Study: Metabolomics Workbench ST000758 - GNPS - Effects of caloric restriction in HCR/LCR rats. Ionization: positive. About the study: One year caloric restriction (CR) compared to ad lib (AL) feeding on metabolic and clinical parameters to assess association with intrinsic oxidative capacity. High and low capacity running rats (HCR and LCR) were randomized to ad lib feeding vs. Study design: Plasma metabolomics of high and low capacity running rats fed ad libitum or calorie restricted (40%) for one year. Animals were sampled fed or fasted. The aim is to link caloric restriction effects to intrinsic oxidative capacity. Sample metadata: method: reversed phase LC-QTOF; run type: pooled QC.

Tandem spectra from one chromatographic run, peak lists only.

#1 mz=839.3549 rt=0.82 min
mz	Height
424.164	20
425.146	542
425.228	28
453.166	999
455.164	34
839.349	250

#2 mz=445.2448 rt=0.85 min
mz	Height
59.061	176
147.115	10
194.113	22
199.065	11
367.194	311
383.188	92
385.197	100
385.209	163
385.220	62
400.185	31
428.302	97
445.244	999

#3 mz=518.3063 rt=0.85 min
mz	Height
102.127	22
119.085	436
129.057	33
135.081	147
165.074	43
184.072	37
281.134	42
297.134	57
397.195	53
415.210	999
458.168	47
477.133	46
501.285	649
518.314	482

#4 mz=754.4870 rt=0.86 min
mz	Height
119.085	137
135.080	47
281.137	125
305.246	68
313.116	45
369.182	195
386.206	65
415.210	999
416.211	365
417.217	271
432.237	212
433.241	51
434.241	74
453.163	30

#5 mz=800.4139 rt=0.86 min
mz	Height
119.085	113
135.081	27
281.136	63
295.113	20
313.119	118
369.182	526
386.208	262
415.210	999
432.237	285
453.166	72
454.168	82
800.411	191

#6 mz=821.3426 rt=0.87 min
mz	Height
407.136	150
407.183	147
437.193	253
453.166	999
821.339	89

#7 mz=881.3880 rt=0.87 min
mz	Height
437.184	20
437.200	20
453.166	233
466.219	28
467.182	999
467.285	63
864.355	48

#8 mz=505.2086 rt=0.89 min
mz	Height
83.051	26
119.084	37
337.022	396
367.193	28
393.087	999
407.141	64
416.212	22
423.157	32
445.198	30
449.148	858
488.183	24
488.262	104

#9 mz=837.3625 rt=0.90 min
mz	Height
415.211	23
416.215	30
421.215	23
422.222	28
423.156	624
423.231	22
437.196	31
453.166	999
495.210	64
837.353	108

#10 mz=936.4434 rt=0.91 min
mz	Height
119.086	70
135.081	25
281.139	77
393.088	52
415.210	999
432.237	322
449.149	478
505.208	86
522.237	203
616.175	238
919.406	27
936.439	552

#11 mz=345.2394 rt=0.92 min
mz	Height
105.028	47
107.040	31
129.068	52
143.089	29
163.074	113
164.074	112
165.081	35
199.024	34
234.040	60
292.188	52
327.234	164
328.083	428
328.211	110
345.243	999

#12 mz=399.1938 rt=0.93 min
mz	Height
83.050	36
119.085	116
175.014	50
227.048	78
235.144	20
283.110	53
287.067	221
299.163	28
343.129	999
399.192	706
